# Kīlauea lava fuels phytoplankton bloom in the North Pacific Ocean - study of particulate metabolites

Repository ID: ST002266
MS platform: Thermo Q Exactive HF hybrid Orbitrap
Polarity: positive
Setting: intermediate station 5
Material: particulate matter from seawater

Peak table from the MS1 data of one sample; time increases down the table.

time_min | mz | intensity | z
3.55 | 222.611 | 4.4e4 | -
3.57 | 116.002 | 3.7e5 | -
3.57 | 111.522 | 4.5e4 | -
3.57 | 273.167 | 6.1e4 | -
3.57 | 171.102 | 4.1e4 | -
3.58 | 99.014 | 7.7e4 | -
3.58 | 163.039 | 1.6e5 | -
3.58 | 251.185 | 6.1e4 | -
3.58 | 265.191 | 5.6e4 | -
3.58 | 207.985 | 3.7e4 | -
3.59 | 157.086 | 6.9e4 | -
3.59 | 111.522 | 3.4e4 | -
3.60 | 157.086 | 7.8e4 | -
3.60 | 234.993 | 6.9e4 | -
3.60 | 99.014 | 6.6e4 | -
3.61 | 259.017 | 6.2e4 | -
3.62 | 243.044 | 1.9e5 | 1
3.62 | 234.034 | 7.9e4 | -
3.62 | 262.988 | 7.7e4 | -
3.62 | 226.045 | 6.9e4 | -
3.62 | 227.067 | 6.1e4 | -
3.62 | 276.019 | 5.5e4 | -
3.62 | 249.061 | 4.4e4 | -
3.62 | 254.070 | 5.2e4 | -
3.62 | 220.028 | 4.8e4 | -
3.62 | 214.064 | 3.9e4 | -
3.62 | 105.034 | 3.9e4 | -
3.63 | 437.236 | 1.0e5 | -
3.63 | 92.523 | 6.3e4 | -
3.63 | 415.254 | 1.7e5 | 1
3.64 | 460.312 | 1.1e5 | -
3.64 | 123.044 | 3.9e4 | -
3.65 | 214.900 | 3.7e4 | -
3.67 | 185.116 | 3.5e4 | -
3.68 | 111.522 | 4.9e4 | -
3.69 | 273.115 | 5.2e4 | -
3.70 | 206.045 | 4.4e4 | -
3.70 | 196.550 | 4.0e4 | -
3.70 | 119.086 | 3.4e4 | -
3.70 | 251.212 | 3.6e4 | -
3.71 | 433.030 | 9.2e4 | -
3.71 | 94.547 | 7.2e4 | -
3.72 | 157.086 | 5.3e4 | -
3.72 | 111.021 | 4.7e5 | -
3.72 | 446.260 | 1.4e5 | 1
3.72 | 214.115 | 3.9e4 | -
3.73 | 262.165 | 5.6e4 | -
3.73 | 111.522 | 4.5e4 | -
3.74 | 217.107 | 2.8e5 | -
3.74 | 173.081 | 7.4e4 | -
3.74 | 234.134 | 7.1e4 | -
3.74 | 159.006 | 4.6e4 | -
3.76 | 239.089 | 8.6e4 | -
3.76 | 170.469 | 7.0e4 | -
3.76 | 214.900 | 3.6e4 | -
3.76 | 120.024 | 8.2e5 | -
3.76 | 279.170 | 5.2e4 | -
3.76 | 213.283 | 3.8e4 | -
3.80 | 94.546 | 9.6e4 | -
3.80 | 157.086 | 5.4e4 | -
3.80 | 173.960 | 3.4e4 | -
3.82 | 460.239 | 1.2e5 | 1
3.82 | 171.102 | 3.7e4 | -
3.83 | 214.115 | 3.3e4 | -
3.83 | 99.014 | 5.6e4 | -
3.84 | 157.086 | 5.1e4 | -
3.84 | 111.521 | 3.8e4 | -
3.88 | 135.044 | 5.0e4 | -
3.88 | 188.563 | 2.7e5 | -
3.88 | 151.091 | 2.0e5 | -
3.88 | 111.522 | 4.4e4 | -
3.88 | 181.072 | 3.5e4 | -
3.89 | 149.023 | 5.0e5 | -
3.89 | 339.069 | 3.5e5 | 1
3.89 | 196.550 | 6.3e4 | -
3.89 | 180.575 | 5.9e4 | -
3.89 | 186.185 | 5.9e4 | -
3.89 | 317.091 | 5.6e4 | -
3.89 | 228.232 | 5.6e4 | -
3.89 | 274.090 | 5.6e4 | -
3.89 | 168.565 | 4.4e4 | -
3.89 | 190.058 | 4.3e4 | -
3.89 | 298.042 | 3.9e4 | -
3.89 | 187.126 | 3.6e4 | -
3.89 | 198.185 | 3.4e4 | -
3.89 | 278.027 | 3.4e5 | 1
3.89 | 279.159 | 1.1e5 | -
3.89 | 354.033 | 8.4e4 | -
3.89 | 222.613 | 5.3e4 | 2
3.89 | 184.540 | 4.6e4 | -
3.89 | 315.095 | 3.8e4 | -
3.89 | 209.077 | 3.7e4 | -
3.90 | 167.548 | 1.0e5 | -
3.90 | 329.150 | 3.5e4 | -
3.91 | 215.089 | 2.4e5 | -
3.91 | 171.101 | 5.4e4 | -
3.91 | 329.040 | 4.0e4 | -
3.91 | 119.086 | 3.8e4 | -
3.91 | 111.538 | 3.7e4 | -
3.91 | 120.024 | 7.4e5 | -
3.91 | 160.030 | 1.0e5 | -
3.91 | 148.073 | 6.2e4 | -
3.91 | 100.033 | 3.8e4 | -
3.92 | 137.988 | 2.7e5 | -
3.92 | 157.086 | 5.1e4 | -
3.92 | 185.117 | 3.8e4 | -
3.92 | 233.186 | 8.4e4 | -
3.92 | 99.014 | 5.8e4 | -
3.92 | 172.133 | 4.8e4 | -
3.92 | 124.112 | 4.3e4 | -
3.93 | 170.118 | 2.2e5 | 1
3.93 | 188.128 | 1.5e5 | -
3.93 | 146.060 | 1.3e5 | -
3.93 | 210.110 | 4.6e4 | -
3.93 | 283.006 | 3.4e4 | -
3.93 | 142.123 | 1.1e5 | -
3.93 | 213.283 | 5.9e4 | -
3.93 | 214.900 | 5.7e4 | -
3.96 | 99.014 | 5.7e4 | -
3.96 | 172.996 | 4.2e4 | -
3.96 | 111.538 | 3.5e4 | -
3.97 | 171.101 | 3.9e4 | -
3.98 | 216.096 | 1.5e5 | -
3.98 | 111.522 | 4.2e4 | -
3.99 | 120.024 | 7.0e5 | -
3.99 | 111.021 | 4.9e5 | -
3.99 | 162.055 | 5.5e4 | -
3.99 | 157.086 | 4.9e4 | -
4.00 | 174.995 | 1.4e5 | -
4.00 | 214.115 | 4.7e4 | -
4.02 | 120.024 | 6.9e5 | 1
4.02 | 198.001 | 3.7e4 | -
4.02 | 363.682 | 3.6e4 | -
4.02 | 111.522 | 4.0e4 | -
4.03 | 99.014 | 5.9e4 | -
4.04 | 111.538 | 4.3e4 | -
4.04 | 171.101 | 4.2e4 | -
4.06 | 94.546 | 9.8e4 | -
4.07 | 158.003 | 8.9e5 | -
4.07 | 279.170 | 8.1e4 | -
4.08 | 113.017 | 3.8e4 | -
4.09 | 111.021 | 5.0e5 | -
4.09 | 149.023 | 3.8e5 | -
4.09 | 157.086 | 5.8e4 | -
4.09 | 174.149 | 4.3e4 | -
4.10 | 222.611 | 5.2e4 | -
4.10 | 111.522 | 4.9e4 | -
4.11 | 111.985 | 1.4e5 | -
4.12 | 172.996 | 3.9e4 | -
4.13 | 350.144 | 4.2e4 | -
4.13 | 315.107 | 3.6e4 | -
4.13 | 182.067 | 8.1e4 | -
4.13 | 99.014 | 5.5e4 | -
4.13 | 378.176 | 4.3e4 | -
4.13 | 123.046 | 4.1e4 | -
4.14 | 459.280 | 1.4e5 | 1
4.14 | 157.086 | 4.2e4 | -
4.14 | 199.094 | 3.6e4 | -
4.14 | 481.262 | 7.4e4 | 1
4.14 | 504.338 | 7.4e4 | 1
4.14 | 349.224 | 3.8e4 | -
4.15 | 111.021 | 4.9e5 | -
4.15 | 279.170 | 8.8e4 | -
4.15 | 111.522 | 5.7e4 | -
4.15 | 222.613 | 4.1e4 | -
4.17 | 171.102 | 4.9e4 | -
4.18 | 156.991 | 2.0e5 | -
4.18 | 123.045 | 3.7e4 | -
4.20 | 216.095 | 9.5e4 | -
4.20 | 111.538 | 3.5e4 | -
4.20 | 99.014 | 5.2e4 | -
4.22 | 490.286 | 1.3e5 | 1
4.23 | 188.563 | 1.8e5 | -
4.23 | 113.017 | 4.1e4 | -
4.23 | 171.101 | 3.6e4 | -
4.24 | 349.223 | 4.8e5 | 1
4.24 | 120.024 | 5.6e5 | -
4.25 | 252.080 | 1.6e5 | 2
4.25 | 382.150 | 1.6e5 | -
4.25 | 231.567 | 5.4e4 | -
4.25 | 467.106 | 5.3e4 | -
4.26 | 405.135 | 1.6e5 | 1
4.26 | 299.168 | 5.3e4 | -
4.27 | 111.021 | 4.8e5 | -
4.27 | 210.106 | 4.3e4 | -
4.28 | 153.055 | 5.6e4 | -
4.28 | 111.538 | 3.6e4 | -
4.29 | 156.991 | 2.0e5 | -
4.29 | 185.117 | 3.4e4 | -
4.31 | 504.265 | 9.8e4 | 1
4.31 | 99.014 | 5.2e4 | -
4.31 | 157.086 | 5.0e4 | -
4.32 | 111.021 | 5.1e5 | -
4.32 | 156.991 | 1.8e5 | -
4.33 | 216.096 | 9.2e4 | -
4.34 | 111.522 | 4.2e4 | -
4.35 | 120.024 | 5.2e5 | -
4.39 | 188.563 | 1.7e5 | -
4.39 | 111.522 | 3.6e4 | -
4.41 | 123.965 | 1.5e5 | -
4.42 | 111.021 | 5.0e5 | -
4.42 | 157.086 | 4.5e4 | -
4.42 | 119.086 | 3.5e4 | -
4.43 | 313.249 | 3.8e4 | -
4.43 | 156.991 | 2.2e5 | -
4.44 | 179.107 | 3.5e4 | -
4.44 | 111.538 | 4.3e4 | -
4.46 | 156.991 | 2.1e5 | -
4.46 | 171.101 | 3.8e4 | -
4.48 | 243.043 | 3.4e4 | -
4.48 | 121.966 | 3.4e5 | -
4.48 | 111.522 | 4.5e4 | -
4.48 | 226.016 | 3.6e4 | -
4.49 | 245.041 | 3.9e4 | -
4.49 | 520.333 | 8.3e5 | 1
4.49 | 503.306 | 8.0e4 | -
4.50 | 548.364 | 4.3e4 | -
4.50 | 525.288 | 4.3e4 | -
4.50 | 111.021 | 4.9e5 | -
4.52 | 123.046 | 5.6e4 | -
4.52 | 288.182 | 3.3e4 | -
4.52 | 334.222 | 6.6e4 | -
4.53 | 111.538 | 4.2e4 | -
4.53 | 159.964 | 3.4e4 | -
4.54 | 111.021 | 4.9e5 | -
4.54 | 156.991 | 2.2e5 | -
4.54 | 222.613 | 5.4e4 | -
4.54 | 233.967 | 6.4e4 | -
4.54 | 249.154 | 4.5e4 | -
4.54 | 99.014 | 4.0e4 | -
4.54 | 111.522 | 3.9e4 | -
4.55 | 94.546 | 1.2e5 | -
4.55 | 456.163 | 7.8e4 | -
4.56 | 171.101 | 4.2e4 | -
4.57 | 127.967 | 3.9e4 | -
4.58 | 120.024 | 4.6e5 | -
4.58 | 534.312 | 1.1e5 | -
4.59 | 123.046 | 6.7e4 | -
4.59 | 111.522 | 4.4e4 | -
4.59 | 227.104 | 3.4e4 | -
4.59 | 156.991 | 2.2e5 | -
4.60 | 99.014 | 5.1e4 | -
4.60 | 95.050 | 8.5e5 | -
4.61 | 381.138 | 1.5e5 | -
4.61 | 479.251 | 5.3e4 | -
4.63 | 111.021 | 5.6e5 | -
4.63 | 94.546 | 1.2e5 | -
4.63 | 266.884 | 3.7e4 | -
4.63 | 102.042 | 3.5e4 | -
4.66 | 548.292 | 7.1e4 | -
4.66 | 99.014 | 5.5e4 | -
4.67 | 123.046 | 6.0e4 | -
4.68 | 156.991 | 2.0e5 | -
4.69 | 281.222 | 7.9e4 | -
4.69 | 111.522 | 5.5e4 | -
4.69 | 173.960 | 3.3e4 | -
4.69 | 188.563 | 1.7e5 | -
4.69 | 157.086 | 4.5e4 | -
4.70 | 156.991 | 2.1e5 | -
4.71 | 95.050 | 7.9e5 | -
4.71 | 111.538 | 5.4e4 | -
4.71 | 171.101 | 3.4e4 | -
4.72 | 216.096 | 8.7e4 | -
4.74 | 215.128 | 4.9e4 | -
4.74 | 120.024 | 4.2e5 | -
4.74 | 197.117 | 5.8e4 | -
4.75 | 111.021 | 5.0e5 | -
4.75 | 123.046 | 6.4e4 | -
4.75 | 123.545 | 3.5e4 | -
4.76 | 95.050 | 8.1e5 | -
4.76 | 123.046 | 6.2e4 | -
4.76 | 99.014 | 4.8e4 | -
4.77 | 188.563 | 1.8e5 | -
4.77 | 185.117 | 3.6e4 | -
4.77 | 564.359 | 4.6e5 | 1
4.77 | 94.547 | 1.1e5 | -
4.77 | 547.333 | 4.3e4 | -
4.77 | 167.982 | 4.3e4 | -
4.79 | 111.522 | 4.5e4 | -
4.79 | 188.563 | 1.7e5 | -
4.79 | 166.080 | 1.1e5 | -
4.79 | 218.157 | 5.9e4 | -
4.79 | 111.538 | 5.6e4 | -
4.79 | 222.615 | 5.1e4 | -
4.80 | 95.050 | 7.8e5 | -
4.81 | 99.014 | 3.9e4 | -
4.82 | 156.991 | 2.2e5 | -
4.82 | 348.933 | 3.5e4 | -
4.84 | 103.956 | 2.8e5 | -
4.84 | 123.046 | 6.4e4 | -
4.85 | 578.338 | 6.2e4 | -
4.86 | 169.009 | 6.2e4 | -
4.86 | 123.046 | 6.4e4 | -
4.86 | 111.522 | 5.6e4 | -
4.87 | 119.086 | 3.6e4 | -
4.87 | 111.021 | 4.7e5 | -
4.88 | 119.086 | 3.4e4 | -
4.89 | 188.563 | 1.7e5 | -
4.89 | 94.546 | 1.2e5 | -
4.89 | 171.102 | 4.1e4 | -
4.90 | 111.538 | 4.6e4 | -
4.90 | 307.911 | 3.3e4 | -
4.90 | 103.956 | 2.9e5 | -
4.91 | 95.050 | 6.9e5 | -
4.91 | 156.991 | 2.3e5 | -
4.92 | 134.090 | 3.1e5 | -
4.92 | 279.207 | 8.7e4 | -
4.92 | 222.615 | 4.9e4 | -
4.92 | 111.021 | 5.2e5 | -
4.92 | 183.111 | 6.7e4 | -
4.93 | 117.028 | 4.1e4 | -
4.93 | 151.558 | 1.3e5 | 2
4.93 | 99.014 | 5.6e4 | -
4.94 | 183.112 | 1.2e5 | -
4.94 | 138.995 | 1.1e5 | -
4.94 | 123.046 | 8.0e4 | -
4.94 | 592.318 | 5.2e4 | -
4.94 | 266.061 | 5.0e4 | -
4.95 | 156.991 | 2.2e5 | -
4.95 | 342.129 | 1.1e5 | -
4.95 | 226.160 | 4.4e4 | -
4.95 | 191.978 | 4.4e4 | -
4.95 | 310.103 | 3.5e4 | -
4.95 | 137.112 | 3.3e4 | -
4.95 | 296.052 | 1.9e5 | 1
4.95 | 122.089 | 1.1e5 | -
4.95 | 317.074 | 1.0e5 | -
4.95 | 277.056 | 7.2e4 | -
4.95 | 358.043 | 6.6e4 | -
4.95 | 237.082 | 5.9e4 | -
4.95 | 285.124 | 4.5e4 | -
4.95 | 380.025 | 4.4e4 | -
4.95 | 399.144 | 4.4e4 | -
4.95 | 130.541 | 4.3e4 | -
4.95 | 152.071 | 3.7e4 | -
4.95 | 328.063 | 3.6e4 | -
4.96 | 133.084 | 8.9e5 | -
4.96 | 306.081 | 4.6e5 | 1
4.96 | 265.054 | 3.5e5 | 1
4.96 | 301.102 | 2.0e5 | -
4.96 | 160.060 | 1.7e5 | -
4.96 | 163.579 | 1.1e5 | -
4.96 | 171.065 | 9.2e4 | -
4.96 | 440.170 | 8.8e4 | 1
4.96 | 333.119 | 7.7e4 | -
4.96 | 198.129 | 7.5e4 | -
4.96 | 132.078 | 6.8e4 | -
4.96 | 292.092 | 6.6e4 | -
4.96 | 283.065 | 4.9e4 | -
4.96 | 159.041 | 4.3e4 | -
4.96 | 281.027 | 3.8e4 | -
4.96 | 175.117 | 3.5e4 | -
4.96 | 220.589 | 3.4e4 | -
4.96 | 180.096 | 8.9e5 | -
4.96 | 151.091 | 2.0e5 | 1
4.96 | 172.069 | 1.4e5 | -
4.96 | 222.614 | 6.1e4 | -
4.96 | 203.084 | 4.2e4 | -
4.96 | 380.005 | 3.9e4 | -
4.96 | 172.996 | 3.6e4 | -
4.96 | 143.066 | 3.5e4 | -
4.96 | 300.096 | 3.4e4 | -
4.96 | 290.103 | 3.3e4 | -
4.97 | 111.021 | 5.2e5 | -
4.97 | 150.552 | 7.9e4 | -
4.97 | 390.033 | 6.0e4 | -
4.97 | 307.085 | 4.3e4 | -
4.97 | 179.090 | 4.2e4 | -
4.97 | 305.075 | 3.7e4 | -
4.98 | 123.046 | 8.8e4 | -
4.98 | 99.014 | 3.9e4 | -
4.99 | 111.021 | 5.3e5 | -
4.99 | 102.042 | 4.0e4 | -
5.00 | 112.018 | 2.4e5 | -
5.00 | 94.546 | 1.2e5 | -
5.00 | 123.046 | 8.8e4 | -
5.00 | 111.538 | 4.1e4 | -
5.01 | 608.386 | 2.0e5 | 1
5.01 | 313.155 | 6.1e4 | -
5.02 | 111.522 | 5.0e4 | -
5.02 | 95.050 | 7.0e5 | -
5.03 | 123.046 | 7.8e4 | -
5.03 | 111.092 | 2.0e5 | -
5.03 | 113.108 | 7.8e4 | -
5.03 | 157.086 | 4.2e4 | -
5.03 | 99.014 | 4.0e4 | -
5.04 | 111.021 | 5.1e5 | -
5.04 | 158.003 | 7.9e5 | -
5.05 | 263.111 | 1.5e5 | -
5.05 | 99.014 | 3.9e4 | -
5.06 | 123.046 | 8.6e4 | -
5.06 | 168.961 | 6.7e4 | -
5.06 | 173.960 | 3.5e4 | -
5.06 | 95.050 | 6.6e5 | -
5.07 | 188.563 | 1.8e5 | -
5.07 | 99.014 | 5.1e4 | -
5.08 | 309.227 | 5.7e4 | -
5.09 | 94.546 | 1.2e5 | -
5.09 | 111.522 | 5.3e4 | -
5.09 | 622.365 | 5.2e4 | -
